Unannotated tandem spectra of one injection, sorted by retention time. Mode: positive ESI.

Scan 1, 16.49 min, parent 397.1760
**+++, >30%** 281.1461 379.1941 305.1280
**++, 5-30%** 203.1460 369.1181 191.2010 319.1221 348.3631 282.0251 321.1341 349.0911 347.2901
**+, <5%** 361.3451 333.1440 377.7240 241.1390 143.0380 323.0271

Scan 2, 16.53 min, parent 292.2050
**+++, >30%** 189.1691 217.1931 246.1151 245.1281
**++, 5-30%** 161.1030 158.9901 247.1450
**+, <5%** 196.2031 165.9980 222.1881 234.1430 147.0431 161.8901 121.0871 133.1570 191.1991 249.1110 143.9541

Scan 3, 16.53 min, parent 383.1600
**+++, >30%** 354.1551 365.2031 364.1901 355.1641 366.1880 338.2131 356.1861 271.1601
**++, 5-30%** 336.1901 337.2021 119.0360 347.3771 327.0920 270.1201 309.2220 341.1251 229.0890 296.2180

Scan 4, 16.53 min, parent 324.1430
**+++, >30%** 195.0581 296.1711 167.0811 213.0841
**++, 5-30%** 195.9911 305.1891 253.1051 297.0670 185.0830 167.9851 306.1651 277.2321 224.9591 214.0281 307.1880
**+, <5%** 279.1421 281.1570 278.2010

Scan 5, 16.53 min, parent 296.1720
**+++, >30%** 212.1111 225.1210 278.1481 213.0531
**++, 5-30%** 195.0540 197.1201 253.1190 279.0951 167.1151 250.0691 214.0141 196.0631
**+, <5%** 254.0281 267.0990 251.1131 182.0310 183.1571

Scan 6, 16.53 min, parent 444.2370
**+++, >30%** 426.2600 313.0511 398.1490
**++, 5-30%** 384.1650 295.0701 427.2230 399.1320 314.0611 331.1441 408.2780 425.2991 400.1310 296.0161 385.1631 378.2391
**+, <5%** 332.2081 267.0910 277.0610

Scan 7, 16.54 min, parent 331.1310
**+++, >30%** 213.0681 241.0810 295.0721 285.1120 267.0571 313.0890 271.0891 259.0321 283.0611
**++, 5-30%** 257.0461 242.0190 277.0961 214.0231 239.0701 296.0110 258.0471 314.0160 268.0450

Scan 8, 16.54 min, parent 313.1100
**+++, >30%** 267.0710 295.0020 283.0991
**++, 5-30%** 285.0840 240.0480 268.0011 241.0101 296.0790 269.0831 284.0660 257.0721 251.1160 253.0490 286.0800
**+, <5%** 239.1470 226.1611 213.0020 254.0810

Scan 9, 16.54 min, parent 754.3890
**+++, >30%** 641.2910
**++, 5-30%** 642.3000 613.3370 726.3801 431.1901 614.3401 324.2530 403.2121 494.2790 318.0861
**+, <5%** 727.3981 432.2241 640.5911 495.2941

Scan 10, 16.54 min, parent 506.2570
**+++, >30%** 431.2110 403.2440 318.1611
**++, 5-30%** 432.1570 404.1790 336.1781 319.1201 261.0741
**+, <5%** 488.2451 233.1721 171.0491 430.3791 290.2281

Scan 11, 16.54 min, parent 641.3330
**+++, >30%** 613.3210
**++, 5-30%** 494.2241 324.2570 614.3320
**+, <5%** 318.0710 290.1290 527.1380 528.2551 495.3511

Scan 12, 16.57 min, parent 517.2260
**+++, >30%** 499.2090 500.2690 498.2401 325.1091 443.1310 343.1631
**++, 5-30%** 267.1620 489.2650 441.2251 269.1210 385.1591 387.0701 488.1501 482.2261 471.1801 481.2820 459.2581 472.2001

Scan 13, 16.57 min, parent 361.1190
**+++, >30%** 287.1021 269.0771 225.0830
**++, 5-30%** 317.2131 243.0971 343.1400 305.0331 224.1440
**+, <5%** 150.0520 344.3401 285.9840 243.7941 132.0650 342.1331

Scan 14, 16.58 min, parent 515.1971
**+++, >30%** 497.2561 487.1781 498.2371
**++, 5-30%** 471.1830 479.1040 488.0800 384.2731 469.2050 350.1071 403.1501 358.0201 400.3591 472.2391 402.1641
**+, <5%** 396.0600 396.8771 370.1250 371.2821

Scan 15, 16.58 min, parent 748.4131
**+++, >30%** 635.2921 636.3400
**++, 5-30%** 663.2681 425.1261 595.3080 664.2761 488.2901
**+, <5%** 621.2870 538.1780 516.2040 596.2620 426.1060 539.1830

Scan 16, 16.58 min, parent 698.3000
**+++, >30%** 595.2690 641.2861 596.2861
**++, 5-30%** 482.2111 528.2261 642.2531 585.2541 510.1710 529.1650 680.2921 623.2571 654.3801 586.2960
**+, <5%** 624.3221 358.1080 483.2501 655.3101 652.3670

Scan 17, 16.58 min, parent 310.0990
**+++, >30%** 282.1200 264.0520
**++, 5-30%** 283.0810 265.0701 281.2461

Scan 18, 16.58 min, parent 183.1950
**+++, >30%** 155.1761 138.1301
**++, 5-30%** 127.1491 156.1041 70.0181 139.1651
**+, <5%** 86.0611

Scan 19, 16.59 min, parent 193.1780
**+++, >30%** 175.1300 105.1171 165.0660
**++, 5-30%** 107.0861 166.0601 133.0840 152.1090 70.0730 119.0451 147.0951 138.1231 151.0871 176.2011 87.0131 135.1221 164.1270 123.0351
**+, <5%** 95.0801

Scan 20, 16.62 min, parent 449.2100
**+++, >30%** 318.1251 279.1790
**++, 5-30%** 171.0881 336.1660 431.1880 403.1981 280.2041 319.0741 290.0311
**+, <5%** 143.0751 205.1161 404.2561 337.0961 432.2460

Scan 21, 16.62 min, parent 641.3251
**+++, >30%** 613.3250 494.2910
**++, 5-30%** 614.3470 324.2191 290.1620 612.5571
**+, <5%** 318.1381 495.3781 528.2070 584.3430 211.1211 425.2010

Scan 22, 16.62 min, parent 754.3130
**+++, >30%** 641.2941 736.2930 735.2921 476.2691 726.4271 642.3030
**++, 5-30%** 725.2181 709.2241 737.2701 613.3260 727.4301 640.2281 717.2941 624.2460 718.1720 477.3280 449.2780 719.1210

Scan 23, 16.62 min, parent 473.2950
**+++, >30%** 455.3051 456.1910
**++, 5-30%** 437.3311 426.1350 454.2511 445.1671 428.1841 419.3311 309.0900 387.2720 436.2411 427.1251
**+, <5%** 327.0790 446.1471 369.2531 444.1991 438.2870 223.1361

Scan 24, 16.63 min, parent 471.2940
**+++, >30%** 453.2491 454.2021 435.2601 444.2040 443.1721
**++, 5-30%** 426.1711 417.2161 436.2560 427.1541 425.2471 385.2030 442.2331 428.1680 278.1520 424.1951 247.1591 291.0210 358.1360

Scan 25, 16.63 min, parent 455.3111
**+++, >30%** 437.3481
**++, 5-30%** 419.2971 438.3490 369.3361 436.2650 201.1661
**+, <5%** 315.3701 427.1991 351.1611 357.1911 409.2480 418.3031 313.2350 297.1951 367.1341 249.2381 426.2131 221.0181

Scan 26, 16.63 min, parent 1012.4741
**+++, >30%** 994.4531 995.4670
**++, 5-30%** 984.4841 899.4481 884.4301 985.4821 900.4321 881.4161 771.4081 797.4790
**+, <5%** 967.4391 910.5341 842.3710 882.4561 885.4490 941.3801 695.3511 923.5671

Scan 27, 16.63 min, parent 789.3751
**+++, >30%** 601.2791 573.3130
**++, 5-30%** 602.2781 574.2701 488.2001 583.2541 431.2260
**+, <5%** 489.1861 771.3381 460.3091 318.2150 403.2071 556.1680 714.2610 619.4421

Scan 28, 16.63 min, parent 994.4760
**+++, >30%** 976.4951 966.4811 881.4200 977.4291 882.3930
**++, 5-30%** 967.4730 677.3931 547.3961 736.2850 807.3521 824.3901 923.3441 958.5140 892.3661 866.4731 948.6130 750.5840 476.3161

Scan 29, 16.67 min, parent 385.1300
**+++, >30%** 367.2041 356.2130 357.1200 358.0800 366.2401 339.0870 338.1561
**++, 5-30%** 340.3611 253.1621 327.1060 380.2491 310.1931 341.2291 343.0491 301.2770 271.0080 376.9330 348.2360

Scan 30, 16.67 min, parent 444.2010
**+++, >30%** 426.2570 425.2650 313.0760 398.1500
**++, 5-30%** 384.1521 427.1810 295.0440 314.0640 330.0540 400.1551 399.1671 408.2421 407.2551 385.2001 414.0741 331.0531 417.1670
**+, <5%** 416.0531

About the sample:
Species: Trichophyton erinacei
Acquired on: Orbitrap Fusion
Study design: Culture broth extracts of the dermatophyte Trichophyton erinacei type strain were profiled by LC-MS and molecular networking to detect beta-lactam antibiotics. A pure penicillin G standard was run for comparison.
This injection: strain: IMI 101051; material: culture broth extract; medium: Sabouraud dextrose broth; extract: HP-20 resin, acetone eluate
Title: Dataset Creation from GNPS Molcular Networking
